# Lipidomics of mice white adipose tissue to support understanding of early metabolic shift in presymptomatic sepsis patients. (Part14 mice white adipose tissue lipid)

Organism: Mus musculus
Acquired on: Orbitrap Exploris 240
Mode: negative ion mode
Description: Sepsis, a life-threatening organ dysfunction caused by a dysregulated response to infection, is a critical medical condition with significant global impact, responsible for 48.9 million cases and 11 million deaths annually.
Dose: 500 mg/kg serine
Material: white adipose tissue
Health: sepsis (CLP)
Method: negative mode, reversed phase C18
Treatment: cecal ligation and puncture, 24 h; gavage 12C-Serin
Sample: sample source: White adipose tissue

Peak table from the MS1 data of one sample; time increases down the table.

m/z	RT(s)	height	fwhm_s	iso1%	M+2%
803.106	832	2.4e5	4	-	-
1330.036	832	2.3e5	4	70	84
1379.977	832	2.1e5	3	66	-
1379.108	832	2.0e5	4	129	-
1037.234	832	1.7e5	3	-	-
1057.046	832	1.7e5	3	-	-
1114.226	832	1.5e5	3	-	-
1127.206	832	1.3e5	4	-	-
859.689	833	3.7e5	5	46	-
1101.264	833	2.9e5	11	-	-
1122.240	833	2.2e5	3	-	-
1408.056	833	1.2e5	3	112	-
1249.214	833	4.3e5	5	73	49
1247.219	833	3.1e5	5	100	-
1155.182	834	3.9e5	8	-	-
219.845	834	2.9e5	14	-	-
261.892	834	2.3e5	7	-	-
828.656	834	2.1e5	4	61	-
1380.220	834	2.1e5	5	-	-
263.889	834	1.7e5	14	-	-
1214.130	834	2.3e5	2	91	94
1303.210	834	1.7e5	11	107	80
1382.217	834	1.6e5	10	-	-
680.575	836	5.2e5	4	-	-
682.573	836	2.2e5	3	-	-
1267.228	836	6.0e5	22	-	-
1388.171	836	2.3e5	8	98	-
227.496	836	2.3e5	5	-	-
952.234	837	1.1e6	3	73	33
951.234	837	1.1e6	3	-	-
1273.306	837	1.1e6	3	88	-
298.047	837	1.0e6	3	-	-
203.074	837	6.5e5	4	-	-
299.044	837	5.9e5	3	-	-
1011.200	837	5.5e5	6	57	72
1102.192	837	5.4e5	3	-	-
815.178	837	5.2e5	3	69	-
790.144	837	4.8e5	5	76	-
1364.140	837	4.6e5	5	95	97
803.106	837	4.2e5	5	-	-
201.071	837	3.2e5	5	-	-
288.936	837	2.9e5	11	-	-
1361.291	837	2.9e5	4	-	-
1325.190	837	2.8e5	7	-	-
1386.170	837	2.4e5	5	-	-
654.559	837	2.3e5	3	-	-
877.212	837	2.1e5	5	-	-
1097.201	838	1.1e6	4	-	-
521.082	838	9.0e5	3	53	-
1037.234	838	6.5e5	3	102	100
378.918	838	4.9e5	12	-	-
1103.253	838	4.8e5	3	-	-
1351.171	838	4.8e5	5	53	61
937.110	838	2.8e5	3	-	-
935.112	838	2.7e5	5	-	-
1099.272	838	2.6e5	5	99	-
1101.257	838	4.0e5	5	101	-
1387.172	838	3.6e5	5	-	-
913.662	839	7.5e5	4	56	-
1154.184	839	5.0e5	10	-	-
1342.191	839	4.8e5	7	82	-
1203.180	840	1.2e6	5	111	94
784.646	840	7.8e5	3	50	-
1268.230	840	4.6e5	26	66	-
1265.228	840	4.2e5	15	-	-
672.100	840	1.5e5	3	-	-
1192.163	840	9.8e5	3	100	-
1184.268	840	9.4e5	3	82	58
1183.268	840	7.9e5	3	-	-
1202.193	840	6.7e5	3	-	-
1184.132	840	4.7e5	4	78	87
1212.222	840	2.8e5	3	-	-
1214.221	840	2.7e5	3	66	-
774.617	840	2.7e5	4	-	-
294.953	840	1.4e5	14	-	-
1218.236	840	1.3e5	3	-	-
439.888	840	1.2e5	13	-	-
1182.125	841	2.4e5	3	106	-
1382.216	842	1.5e5	9	-	-
858.668	842	2.8e5	5	54	-
507.121	843	8.0e5	3	44	25
1330.037	843	5.7e5	4	83	67
995.077	843	2.3e5	6	94	80
1319.145	843	1.7e5	3	79	88
1320.007	843	1.5e5	4	78	106
1154.163	844	1.2e6	5	96	98
1144.133	844	1.0e6	5	112	-
1120.242	844	7.1e5	3	68	31
1125.208	844	4.0e5	4	110	92
1234.261	844	3.4e5	3	117	78
1328.038	844	3.2e5	4	111	-
971.190	844	2.5e5	5	38	-
1233.264	844	2.5e5	3	-	-
1338.068	844	1.7e5	4	111	-
1414.158	844	1.4e5	9	-	-
637.589	844	3.2e5	5	41	-
1114.227	844	1.9e5	6	-	-
1183.114	844	1.9e5	3	-	-
215.868	844	1.6e5	12	-	-
1381.218	844	1.5e5	12	-	-
